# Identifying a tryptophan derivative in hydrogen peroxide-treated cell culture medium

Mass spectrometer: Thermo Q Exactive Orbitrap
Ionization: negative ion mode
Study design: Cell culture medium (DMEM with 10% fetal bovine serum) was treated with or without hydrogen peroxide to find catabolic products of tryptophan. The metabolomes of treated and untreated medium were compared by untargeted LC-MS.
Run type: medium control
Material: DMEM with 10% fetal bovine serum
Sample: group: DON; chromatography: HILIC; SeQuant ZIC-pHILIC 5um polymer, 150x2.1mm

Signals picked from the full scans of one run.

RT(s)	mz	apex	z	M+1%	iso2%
510	212.0938	2.3e4	-	-	-
510	262.9075	2.2e4	-	-	-
512	121.0509	1.5e5	-	-	-
512	122.0349	1.5e5	1	6	-
512	186.0778	1.2e5	-	-	-
512	108.0192	8.3e4	-	-	-
512	149.0460	6.7e4	-	-	-
512	189.0776	5.6e4	-	-	-
512	161.0824	3.6e4	-	-	-
512	137.0459	2.5e4	-	-	-
513	94.9965	7.9e4	-	-	-
513	106.0598	3.8e4	-	-	-
513	180.9573	3.3e4	-	-	-
513	180.0329	2.7e4	-	-	-
514	310.9022	1.3e5	-	-	-
514	156.9541	5.3e4	-	-	-
514	286.9121	4.4e4	-	-	-
514	84.0193	3.3e4	-	-	-
514	204.9127	2.9e4	-	-	-
514	358.8807	2.6e4	-	-	-
516	134.9721	1.2e5	-	-	-
516	228.9316	5.1e4	-	-	-
516	222.9145	3.9e4	-	-	-
516	172.9154	2.7e4	-	-	-
516	311.9017	2.4e4	-	-	-
516	188.0936	1.8e4	-	-	-
517	157.0512	1.0e5	-	-	-
517	171.0669	9.7e4	-	-	-
517	134.0350	8.7e4	-	-	-
517	94.9629	7.9e4	-	-	-
517	177.0775	6.6e4	-	-	-
517	173.0826	5.2e4	-	-	-
517	106.0204	4.2e4	-	-	-
517	187.0620	3.5e4	-	-	-
517	161.0462	3.2e4	-	-	-
517	225.0891	3.1e4	-	-	-
517	117.0196	3.1e4	-	-	-
517	200.0936	2.9e4	-	-	-
517	204.0885	2.9e4	-	-	-
517	184.0622	2.8e4	-	-	-
517	188.0571	2.6e4	-	-	-
517	174.0778	2.6e4	-	-	-
517	133.0590	2.5e4	-	-	-
517	201.0772	2.2e4	-	-	-
517	158.0715	1.9e4	-	-	-
517	201.0888	1.7e4	-	-	-
519	216.0887	3.6e4	-	-	-
519	116.0244	3.1e4	-	-	-
519	146.0350	2.3e4	-	-	-
519	172.9993	2.2e4	-	-	-
519	174.0664	2.0e4	-	-	-
519	185.0824	1.8e4	-	-	-
520	91.0056	1.7e4	-	-	-
521	179.0342	1.6e5	1	9	-
521	166.9566	5.6e4	-	-	-
523	234.0810	2.7e4	-	-	-
523	259.1300	2.4e4	-	-	-
524	135.0442	3.4e4	-	-	-
524	144.0422	2.3e4	-	-	-
526	115.0503	2.3e4	-	-	-
527	234.0747	4.3e4	-	-	-
527	269.0547	3.9e4	-	-	-
527	152.0014	3.5e4	-	-	-
527	297.0708	2.2e4	-	-	-
527	271.0518	1.6e4	-	-	-
528	91.0389	4.3e4	-	-	-
528	215.0921	2.2e4	-	-	-
528	212.0593	1.9e4	-	-	-
529	255.1326	7.0e4	-	-	-
529	116.0938	6.1e4	-	-	-
529	116.0485	6.0e4	-	-	-
531	290.0371	1.4e5	-	-	-
531	117.0677	7.8e4	-	-	-
531	94.9964	7.6e4	-	-	-
531	156.0633	5.2e4	-	-	-
531	121.0811	3.5e4	-	-	-
531	174.0614	3.1e4	-	-	-
531	296.0508	2.4e4	-	-	-
531	200.0535	1.9e4	-	-	-
531	190.0391	1.9e4	-	-	-
532	93.0178	4.0e4	-	-	-
532	234.0412	1.7e4	-	-	-
535	148.0507	1.6e5	-	-	-
535	134.0350	1.0e5	-	-	-
535	118.0400	9.5e4	-	-	-
535	116.0477	7.6e4	-	-	-
535	108.0192	6.8e4	-	-	-
535	198.0780	5.9e4	-	-	-
535	90.0087	5.0e4	-	-	-
535	106.0201	4.8e4	-	-	-
535	91.0389	4.6e4	-	-	-
535	216.0887	4.2e4	-	-	-
535	135.0666	3.6e4	-	-	-
535	187.0620	3.5e4	-	-	-
535	214.0731	3.0e4	-	-	-
535	188.0571	2.9e4	-	-	-
535	225.0891	2.9e4	-	-	-
535	262.0286	2.7e4	-	-	-
535	164.0821	2.7e4	-	-	-
535	212.0938	2.6e4	-	-	-
535	185.0825	2.3e4	-	-	-
535	261.1464	2.3e4	-	-	-
535	193.0725	2.3e4	-	-	-
535	229.0840	2.2e4	-	-	-
535	140.0456	2.2e4	-	-	-
535	146.0350	2.2e4	-	-	-
535	152.0456	2.2e4	-	-	-
535	200.0572	1.8e4	-	-	-
536	133.0509	1.7e5	-	-	-
536	121.0509	1.7e5	-	-	-
536	122.0349	1.5e5	-	-	-
536	186.0778	1.1e5	-	-	-
536	159.0668	1.1e5	1	7	-
536	171.0669	1.1e5	1	12	-
536	157.0511	1.0e5	-	-	-
536	147.0667	9.8e4	-	-	-
536	130.0400	9.5e4	-	-	-
536	175.0619	8.2e4	-	-	-
536	177.0774	7.1e4	-	-	-
536	162.0664	6.6e4	-	-	-
536	172.0621	6.4e4	-	-	-
536	189.0777	6.3e4	-	-	-
536	190.0728	5.5e4	-	-	-
536	202.0729	5.1e4	-	-	-
536	144.0557	4.7e4	-	-	-
536	213.0890	4.2e4	-	-	-
536	161.0461	3.9e4	-	-	-
536	162.0776	3.9e4	-	-	-
536	160.0507	3.8e4	-	-	-
536	200.0936	3.6e4	-	-	-
536	184.0623	3.4e4	-	-	-
536	158.0464	3.3e4	-	-	-
536	116.0244	3.2e4	-	-	-
536	210.0781	2.9e4	-	-	-
536	135.0554	2.9e4	-	-	-
536	243.0998	2.8e4	-	-	-
536	174.0778	2.8e4	-	-	-
536	137.0459	2.5e4	-	-	-
536	201.0775	2.5e4	-	-	-
536	148.0619	2.5e4	-	-	-
536	117.0196	2.5e4	-	-	-
536	230.1044	2.4e4	-	-	-
536	173.0462	2.4e4	-	-	-
536	133.0397	2.3e4	-	-	-
536	211.0733	2.1e4	-	-	-
536	201.0889	1.7e4	-	-	-
538	282.0845	6.4e4	-	-	-
538	298.9136	2.4e4	-	-	-
539	111.0189	9.9e4	-	-	-
539	122.9665	7.2e4	-	-	-
539	143.0340	6.6e4	-	-	-
539	132.0292	3.1e4	-	-	-
540	106.0602	3.1e4	-	-	-
542	157.0511	7.8e4	-	-	-
542	200.9768	3.3e4	-	-	-
543	131.0353	1.6e5	1	6	-
543	93.0178	3.9e4	-	-	-
545	198.9797	1.1e5	-	-	-
545	105.0183	6.8e4	-	-	-
545	149.0446	5.6e4	-	-	-
545	184.9672	3.6e4	-	-	-
545	160.0619	3.5e4	-	-	-
545	294.0352	3.0e4	-	-	-
545	288.0214	2.3e4	-	-	-
545	160.9485	2.3e4	-	-	-
545	257.1152	2.3e4	-	-	-
545	128.0091	2.2e4	-	-	-
545	154.9896	2.1e4	-	-	-
546	119.0654	2.1e4	-	-	-
549	94.9960	8.1e4	-	-	-
549	94.9631	6.2e4	-	-	-
549	242.0797	2.2e4	-	-	-
549	184.0617	2.1e4	-	-	-
550	156.0769	1.6e4	-	-	-
551	118.9172	8.9e4	-	-	-
553	94.9625	7.9e4	-	-	-
553	103.9979	5.7e4	-	-	-
553	99.0441	1.7e4	-	-	-
554	91.0389	5.3e4	-	-	-
554	203.0918	4.0e4	-	-	-
554	106.0200	3.2e4	-	-	-
554	173.0827	2.3e4	-	-	-
554	258.0150	1.6e4	-	-	-
555	189.0777	4.3e4	-	-	-
555	93.0178	4.0e4	-	-	-
557	283.0686	1.8e4	-	-	-
558	196.0738	1.2e5	-	-	-
558	146.9650	4.2e4	-	-	-
558	265.0442	3.8e4	-	-	-
558	151.0601	3.1e4	-	-	-
560	220.0462	3.3e4	-	-	-
560	442.0368	2.0e4	-	-	-
561	342.1197	7.8e4	1	17	-
561	119.0492	4.6e4	-	-	-
561	355.0314	4.3e4	-	-	-
561	361.1411	3.5e4	-	-	-
561	352.1471	2.8e4	-	-	-
561	272.8833	2.3e4	-	-	-
561	122.9924	2.0e4	-	-	-
561	463.7718	2.0e4	-	-	-
